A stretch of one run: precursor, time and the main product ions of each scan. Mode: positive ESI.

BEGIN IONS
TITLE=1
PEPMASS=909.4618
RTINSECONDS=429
428.1883 50
428.2087 50
428.2320 50
596.2845 50
596.3326 100
725.3157 50
761.3339 50
761.3688 50
763.3864 50
850.4253 50
906.6934 100
END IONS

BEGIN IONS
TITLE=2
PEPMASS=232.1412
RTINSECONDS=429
60.0535 8
70.0681 100
84.0869 8
86.0321 8
111.0912 8
132.0923 15
133.0825 8
133.0923 15
146.0579 8
156.0687 15
160.0684 15
161.0888 79
172.1077 8
215.1201 8
223.0862 8
224.0044 15
225.8379 8
225.9456 8
227.0453 8
END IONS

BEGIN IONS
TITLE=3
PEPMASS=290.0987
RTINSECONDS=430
46.0651 100
70.0646 100
74.0567 33
84.0779 100
97.0256 67
97.0367 67
102.0527 33
115.0839 33
116.0719 33
121.0227 33
144.1013 100
161.1280 33
256.1000 33
272.2481 33
END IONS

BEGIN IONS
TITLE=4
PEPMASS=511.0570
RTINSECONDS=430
120.9624 50
129.1006 25
145.0966 25
234.9924 25
251.1543 25
267.0218 100
267.0952 50
382.0174 25
END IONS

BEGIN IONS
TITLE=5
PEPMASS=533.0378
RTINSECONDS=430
70.0634 26
71.0632 13
126.0517 13
267.0195 13
288.9973 100
401.1726 13
435.7168 13
484.2370 13
END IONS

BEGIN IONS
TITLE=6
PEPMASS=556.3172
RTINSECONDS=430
70.0622 100
70.0669 100
169.0848 50
330.2297 100
371.2429 50
384.1902 50
390.9486 100
391.9522 50
411.2293 50
414.2812 50
464.2400 50
468.2513 50
481.2668 50
539.2722 50
539.2918 50
554.5795 100
END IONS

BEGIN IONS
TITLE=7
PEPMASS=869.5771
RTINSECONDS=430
540.3627 2
748.2416 2
807.1178 2
866.8865 2
869.5779 100
END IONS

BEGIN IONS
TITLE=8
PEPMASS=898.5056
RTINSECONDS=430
869.5613 100
869.5986 25
895.6401 25
895.6821 25
END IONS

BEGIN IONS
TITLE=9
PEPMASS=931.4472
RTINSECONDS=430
854.4736 1
898.1651 1
898.4009 2
898.4725 1
928.4902 1
928.5373 1
928.6143 2
931.4556 100
END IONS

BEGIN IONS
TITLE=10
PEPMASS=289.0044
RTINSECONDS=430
60.0525 33
70.0670 67
84.0792 33
113.0624 33
124.9326 100
142.9449 67
154.0984 33
158.0801 33
169.1051 33
289.0071 67
END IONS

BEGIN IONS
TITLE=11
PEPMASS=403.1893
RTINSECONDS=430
70.0623 36
72.0821 18
84.0406 18
100.0371 18
102.0613 18
112.0829 18
115.0856 36
120.0786 36
148.0655 18
155.0786 18
157.1028 36
158.0907 36
170.0530 18
171.1212 36
175.1203 91
215.1121 36
229.0722 36
232.1407 36
241.1437 36
304.1625 55
386.2068 36
403.1880 100
END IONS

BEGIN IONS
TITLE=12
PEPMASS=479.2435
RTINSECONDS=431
70.0635 9
74.0581 5
104.0513 5
126.0487 5
138.0498 5
144.0627 9
148.0603 9
169.0558 5
175.1222 9
186.0700 5
204.0724 5
204.0885 5
232.1343 5
235.0832 5
235.0961 5
241.1263 9
258.1531 5
259.1317 14
259.1475 19
276.1693 64
359.2180 9
479.2380 100
END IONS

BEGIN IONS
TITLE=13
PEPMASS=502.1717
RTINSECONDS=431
70.0670 9
129.0992 5
282.0453 5
298.0398 5
299.0960 9
312.0976 5
382.1414 14
382.1552 5
397.1164 9
397.1388 5
415.1173 5
415.1402 14
422.1586 5
440.1696 5
484.1479 14
494.2989 5
502.1686 100
END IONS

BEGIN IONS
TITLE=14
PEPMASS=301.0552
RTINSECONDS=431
70.0658 50
131.0399 50
131.0512 100
180.0263 50
221.1221 50
END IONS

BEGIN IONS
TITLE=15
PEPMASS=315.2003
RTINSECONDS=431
84.0780 100
187.1104 50
END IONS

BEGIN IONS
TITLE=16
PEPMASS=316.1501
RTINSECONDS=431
70.0635 100
71.0680 50
END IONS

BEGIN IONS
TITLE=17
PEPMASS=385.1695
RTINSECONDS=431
70.0611 67
134.0213 33
134.0311 100
136.0576 67
136.0674 33
250.0690 33
270.0987 33
288.1120 33
END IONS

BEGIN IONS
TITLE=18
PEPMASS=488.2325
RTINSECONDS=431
70.0658 31
104.1029 15
129.1024 31
147.1146 15
226.1149 15
226.1571 31
227.1112 15
244.1491 46
244.1645 100
268.0288 62
328.0759 15
355.1838 15
356.0689 15
359.1993 15
368.0957 15
374.0835 15
375.1960 15
451.2022 15
453.2402 15
471.0993 31
471.1298 31
END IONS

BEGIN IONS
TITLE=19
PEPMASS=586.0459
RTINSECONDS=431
289.0000 31
320.0319 10
342.0084 85
342.0240 100
342.0474 10
515.2932 10
END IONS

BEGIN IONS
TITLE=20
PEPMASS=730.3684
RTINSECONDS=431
70.0623 25
282.1822 25
486.0885 25
693.1081 25
730.3766 100
END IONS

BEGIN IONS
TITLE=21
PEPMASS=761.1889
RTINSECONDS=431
86.0922 16
233.1438 32
233.1696 16
298.0471 16
473.0655 16
473.1053 48
473.1450 16
527.1148 16
602.1425 48
602.1838 16
632.1127 16
632.1799 32
666.0346 16
686.1373 16
703.3936 16
743.1811 16
752.4729 16
761.1865 100
END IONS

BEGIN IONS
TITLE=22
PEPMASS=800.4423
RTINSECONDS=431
543.2778 8
761.4385 8
782.4114 8
800.4496 100
END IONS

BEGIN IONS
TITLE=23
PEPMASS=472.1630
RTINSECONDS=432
70.0646 7
104.1043 7
123.0486 11
129.0975 11
143.0423 7
147.1145 7
183.1544 15
206.0463 7
206.0745 7
211.1383 7
226.0745 15
252.0594 19
262.1419 21
312.1098 11
312.1296 11
335.0892 19
335.1150 11
352.1313 19
358.1239 11
383.1747 11
455.1415 71
472.1670 100
END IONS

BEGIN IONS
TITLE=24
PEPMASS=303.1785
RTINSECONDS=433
59.0591 33
70.0575 33
70.0681 100
103.1244 33
130.0459 33
156.0687 33
156.0897 33
172.1796 33
173.0972 33
175.1201 67
268.1596 33
END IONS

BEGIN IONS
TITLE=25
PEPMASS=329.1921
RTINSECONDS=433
70.0681 51
74.0084 17
84.0572 34
98.9829 34
112.0857 34
114.0581 34
126.0611 17
134.0700 17
136.0837 34
136.0952 17
151.0831 17
151.0952 51
152.0814 17
157.1079 17
167.1062 17
173.0935 51
197.1028 100
197.1186 51
209.1439 34
237.1342 34
312.1767 34
329.1912 51
END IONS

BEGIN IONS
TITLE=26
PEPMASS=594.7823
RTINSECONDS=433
70.0646 50
141.1010 25
169.0976 25
258.1505 75
285.1545 25
298.0637 25
313.1358 25
366.1755 25
384.1957 50
429.2061 25
436.2538 25
491.2818 25
559.2553 50
586.2687 25
594.7817 100
END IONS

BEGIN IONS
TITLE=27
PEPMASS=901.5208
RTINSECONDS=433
609.1827 1
609.2347 1
610.1890 1
610.2237 3
837.0646 1
898.6410 1
898.7421 1
899.1298 1
901.5120 100
END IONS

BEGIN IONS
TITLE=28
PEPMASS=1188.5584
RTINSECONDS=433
901.4614 2
901.4825 1
901.5162 5
901.5458 4
901.5837 2
1184.7375 1
1184.7908 1
1184.8682 1
1188.5520 100
END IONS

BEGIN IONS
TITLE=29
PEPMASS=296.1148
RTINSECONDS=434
56.0478 100
74.0205 33
75.0237 33
84.0380 33
102.0527 100
110.0657 33
194.9957 33
205.0471 33
214.0683 33
END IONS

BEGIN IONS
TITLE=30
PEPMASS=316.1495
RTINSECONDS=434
44.0467 25
70.0646 100
148.0585 25
219.0914 25
END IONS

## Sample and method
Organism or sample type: Homo sapiens
MS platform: ABI Sciex 6600 TripleTOF
Study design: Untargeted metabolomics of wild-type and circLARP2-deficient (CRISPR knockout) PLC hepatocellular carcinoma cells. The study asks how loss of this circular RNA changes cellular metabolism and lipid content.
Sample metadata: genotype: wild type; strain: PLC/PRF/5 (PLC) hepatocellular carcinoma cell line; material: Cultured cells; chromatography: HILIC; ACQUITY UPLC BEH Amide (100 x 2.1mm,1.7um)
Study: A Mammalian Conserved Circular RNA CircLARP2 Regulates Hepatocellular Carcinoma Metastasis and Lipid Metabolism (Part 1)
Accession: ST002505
